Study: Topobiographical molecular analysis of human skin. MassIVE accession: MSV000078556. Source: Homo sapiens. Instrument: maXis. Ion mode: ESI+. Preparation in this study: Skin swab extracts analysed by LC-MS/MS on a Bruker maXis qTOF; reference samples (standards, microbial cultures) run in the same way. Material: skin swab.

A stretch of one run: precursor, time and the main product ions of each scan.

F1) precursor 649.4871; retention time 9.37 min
strong (>30%): 649.486
medium (5-30%): 173.153 646.540 115.113 117.092 647.428 647.499 174.157 337.107 175.132 233.172 159.144 647.596 272.188 205.122 565.269 405.339 319.748 356.773 413.728 231.156 255.234 403.228 646.971 118.095 141.113 256.238 353.233 447.280 569.313 89.063

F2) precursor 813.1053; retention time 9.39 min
strong (>30%): 810.116 810.620 809.616 813.095
medium (5-30%): 811.117 173.154 365.134 117.091 115.113 175.131 231.198
weak (<5%): 255.233 809.922 810.479 233.176 289.236 811.558 809.386 174.156 810.268 810.430 427.299 810.319 367.139 269.721 369.267 387.265 801.616 811.456 809.460 405.314 429.281 487.329

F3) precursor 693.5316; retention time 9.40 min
strong (>30%): 693.530
medium (5-30%): 173.154 117.091 685.025 691.525 685.511 233.181 255.234 393.211 231.197 691.505 297.242 95.092 227.195 105.070 116.117 299.255 635.472 133.081 175.135 675.622
weak (<5%): 207.128 664.556 679.466 194.128

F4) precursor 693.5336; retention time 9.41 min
strong (>30%): 693.531
medium (5-30%): 173.151 115.112 685.023 231.196 686.523 686.026 691.505 117.091
weak (<5%): 233.173 227.200 691.995 157.122 563.413 691.552 272.195 289.250 111.044 371.243 297.280 369.263 678.695

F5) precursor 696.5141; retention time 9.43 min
strong (>30%): 693.533 694.034 696.511 694.533
medium (5-30%): 173.154 115.112 685.522 685.023
weak (<5%): 688.003 233.175 117.092 97.102 231.193 686.019 175.131 298.744 241.199 185.132 270.219 232.198 693.776 116.115 405.316 693.454 694.862 357.280 694.403 174.156 694.244

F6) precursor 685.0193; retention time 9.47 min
strong (>30%): 685.016 173.153
medium (5-30%): 117.091 269.719 231.195 115.111 298.740 289.236 243.174 327.764 683.505 233.176 174.158 347.277 241.194 681.842 349.262 299.245 214.156 328.258 356.784 682.565
weak (<5%): 270.221 394.813 681.412 681.491 385.805 232.199 443.845 349.172 600.513

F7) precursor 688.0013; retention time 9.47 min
strong (>30%): 685.519 173.155 115.111 685.017 231.195 687.998 117.092 269.719
medium (5-30%): 686.021 298.739 327.759 174.158 270.223 243.178 272.195 290.234 385.806 301.221 175.134 356.778 232.196 115.075 291.223 330.244 426.306 233.173 289.239 405.325 292.218 598.439 369.266 539.406 116.114 299.735 372.110 607.490

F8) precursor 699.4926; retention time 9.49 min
strong (>30%): 696.511 696.010 697.012
medium (5-30%): 699.489 697.514 173.155
weak (<5%): 214.153 243.178 231.195 695.942 115.113 117.090 696.444 695.536 696.403 687.997 687.496 371.236 233.176 688.494 272.195 696.606 695.883 330.239 369.262 311.220 696.589 301.218 696.872 697.141

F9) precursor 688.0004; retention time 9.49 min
strong (>30%): 685.016 685.518 173.155 231.195 686.024
medium (5-30%): 233.175 687.998 115.112 117.091 298.736 299.239 174.157 272.199 175.133 356.784 289.238 241.193 269.719 327.766 116.118 243.176 249.202 301.723 463.361 347.279 429.284 189.145 214.153 115.077 485.346 328.265 330.242 301.219 255.158 684.483 272.697

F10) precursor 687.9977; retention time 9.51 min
strong (>30%): 685.018 173.154 685.519 686.022 231.195 688.000
medium (5-30%): 115.111 298.740 233.177 269.720 117.092 405.320 330.243 243.178 272.196 232.198 175.131 299.246 347.278 174.157 289.236 214.157 327.759 328.264 301.718 270.222 336.767 234.176 159.139 290.238 291.215 348.281 368.262 301.220 359.256 559.917

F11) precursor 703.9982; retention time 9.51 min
strong (>30%): 703.997
medium (5-30%): 699.991 700.494 281.248 365.136 173.155 695.984 701.000 701.503 701.659 454.319 698.462 698.877 333.296 155.052 341.784 702.492 431.085 633.519 683.240 243.111 551.327

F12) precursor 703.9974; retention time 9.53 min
strong (>30%): 704.000 281.248 700.491 699.993 700.989
medium (5-30%): 365.141 309.278 701.535 701.475 237.226 115.111 371.097 695.483 157.121 115.080 310.285 141.115 173.156 282.251 235.209 563.508 188.152 701.657 117.091 278.725

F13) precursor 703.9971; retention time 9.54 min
strong (>30%): 703.996 281.249
medium (5-30%): 700.487 700.994 121.103 699.987 695.995 365.133 173.155 282.250 219.208 519.328 151.146 701.539 231.199 280.189 255.234 675.451 117.091 169.200 239.169 251.162 683.544

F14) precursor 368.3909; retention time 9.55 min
strong (>30%): 366.143 324.322
medium (5-30%): 366.315

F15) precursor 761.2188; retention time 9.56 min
strong (>30%): 758.223 759.219 299.061 503.108 761.222 225.043 429.090 149.045 239.094 281.048 300.062
medium (5-30%): 504.102 355.071 282.051 221.084 226.044 344.979 283.266 207.032 430.096 505.106 359.031 266.997 167.055 301.060 285.014 286.005 147.064 345.978 324.990 227.041 346.974 284.029 283.029 302.059 357.072

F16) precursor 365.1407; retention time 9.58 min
strong (>30%): 365.136
weak (<5%): 158.963 179.087 164.080

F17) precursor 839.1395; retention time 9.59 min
strong (>30%): 839.136
medium (5-30%): 115.113 117.090 837.633 173.150 231.195 227.203 836.035 429.287 233.176 203.167 234.178 175.138 232.213 251.184 598.492 245.903 385.808 543.401 830.130 191.120 704.608 832.716 612.455 837.291 113.056 308.260 710.425

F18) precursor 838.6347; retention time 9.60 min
strong (>30%): 838.637
medium (5-30%): 173.152 115.111 185.129 309.280 835.706 175.129 231.194 698.988 830.619 836.030 359.022 445.321 117.092 836.584 116.082 327.819 451.149 720.316 815.150 151.158 359.082 744.875 227.225 310.295 330.246 524.342 587.449 615.484 145.096 311.279 371.242 429.277

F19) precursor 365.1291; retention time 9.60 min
strong (>30%): 243.095 363.204 120.987 177.158 117.068 184.894 204.004 362.265

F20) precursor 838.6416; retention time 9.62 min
strong (>30%): 838.635
medium (5-30%): 117.092 173.153 115.113 836.025 175.130 371.238 233.173 227.201 231.196 837.062
weak (<5%): 836.652 231.162 133.082 615.484 816.678 818.315 835.702 157.121 356.780 401.884 739.816 108.089

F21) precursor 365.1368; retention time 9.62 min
strong (>30%): 365.136
weak (<5%): 128.956 243.102 133.091 144.092 214.961

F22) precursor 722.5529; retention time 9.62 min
strong (>30%): 722.550
medium (5-30%): 283.264 720.642 281.250 115.113 641.516 714.537 715.044 719.578 720.527 719.633 429.279 231.194 135.104 157.123 269.714 320.969 720.572 243.946 327.298 224.170 175.116 414.829 476.799 719.496 720.743 249.143 255.227 720.152 272.697 567.460 687.466 720.202

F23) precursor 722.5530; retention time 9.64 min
strong (>30%): 722.553
medium (5-30%): 173.153 714.041
weak (<5%): 115.075 115.112 721.025 720.634 283.262 174.154 311.214 714.539 719.524 720.449 175.132 117.091 715.053 719.189 720.532 719.472 718.638 719.833 203.173 281.244 715.545

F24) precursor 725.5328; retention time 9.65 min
strong (>30%): 722.552 725.532 723.057 723.554
medium (5-30%): 173.153 231.196 115.112 233.171 117.091 714.042 722.897
weak (<5%): 722.964 717.018 714.539 722.828 175.135 721.913 722.687 723.800 289.239 723.459 248.200 705.521 721.992 722.101 722.427 272.198 429.286 715.535

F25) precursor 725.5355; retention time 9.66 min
strong (>30%): 723.056 722.552 725.531 723.555
medium (5-30%): 173.153 115.113 117.093 714.540 231.194
weak (<5%): 327.760 714.036 717.020 722.041 723.150 233.174 234.174 175.133 174.159 723.182 715.049 159.135 272.195 722.780 299.251 641.508 685.433 723.426 232.197 289.236

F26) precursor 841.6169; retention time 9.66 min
strong (>30%): 839.135 838.636 841.614 839.641
medium (5-30%): 173.155 117.092 115.112 233.176 231.195 839.272 407.306
weak (<5%): 175.134 289.235 347.282 838.772 157.121 366.284 839.330 291.220 837.767 131.113 348.292 161.144 336.264 118.094 129.056 256.121 371.238

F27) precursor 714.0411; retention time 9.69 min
strong (>30%): 714.040 173.154 231.195
medium (5-30%): 298.738 711.548 115.112 347.274 711.012 711.230 278.727 233.177 177.150 214.157 299.238 174.157 385.801 243.178 301.223 269.721 249.209 710.498 117.093 289.236 472.865 175.134 366.294 423.816 425.317 482.367 712.531 394.809 679.596 273.186 388.283 133.087 291.215

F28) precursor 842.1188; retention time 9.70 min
strong (>30%): 839.139 839.638 838.636 842.116
medium (5-30%): 173.154 840.141 175.135 231.196 117.091 115.112 233.172 839.809 291.209 429.288 839.295 838.949
weak (<5%): 115.074 118.094 289.240 840.345 496.384 838.146 839.469 837.864

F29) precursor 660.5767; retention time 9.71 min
strong (>30%): 281.247 660.575
medium (5-30%): 643.554 282.249 253.215 297.294 255.238 564.385 309.278 644.546 269.708 657.503 257.251 284.267 645.534 298.749 302.282 327.083 607.378 641.531 501.006 121.101 227.197 300.997 324.892 347.268 439.199 135.117 199.165 362.716 370.347 657.686 93.068 113.058 177.108 184.894

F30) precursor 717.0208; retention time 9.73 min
strong (>30%): 714.040 714.539 173.154 715.040
medium (5-30%): 717.019 231.195 115.112 283.261 117.092 175.133 327.760 298.743 269.721 233.172 347.274 357.281 365.295 328.262 241.201 423.826 289.235 301.721 174.158 301.218 291.215 359.757 270.223 330.239 330.736 388.788 368.269 444.348 539.907 232.202 299.243 308.243

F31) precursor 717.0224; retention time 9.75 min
strong (>30%): 714.540 714.040 173.154 115.112 715.040 231.195 717.018
medium (5-30%): 298.742 269.720 233.175 117.091 272.197 232.199 270.220 301.722 175.133 347.273 283.263 356.783 291.218 174.155 290.238 388.280 348.283 289.238 251.178 714.623 301.221 241.196 385.805 577.506 713.542 327.763 328.264
weak (<5%): 415.824 365.790

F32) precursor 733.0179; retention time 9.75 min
strong (>30%): 733.015 729.524 255.236 253.215 729.007
medium (5-30%): 281.244 730.012 269.255 427.234 187.145 728.521 115.111 503.297 233.116 268.885 301.228 312.319 728.400 109.106 219.220 249.181 298.737 731.251 255.151 727.837

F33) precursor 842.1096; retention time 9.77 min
strong (>30%): 839.139 838.634 842.115 839.639 173.153
medium (5-30%): 840.136 115.112 117.091 231.194 174.159 233.175 175.131 840.560 601.438 830.633 839.301 839.906 838.876 838.049
weak (<5%): 313.202 839.961 429.293 545.365 775.334 781.307 836.598

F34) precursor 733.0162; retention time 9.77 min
strong (>30%): 733.015 227.199
medium (5-30%): 730.523 729.517 117.091 231.196 729.008 123.940 307.266 255.236 730.029 728.511 730.068 730.909 226.954 699.497 188.122 254.225 313.723 672.210 728.803 131.067 253.214 648.438 728.473 730.863 245.230 545.232 725.013
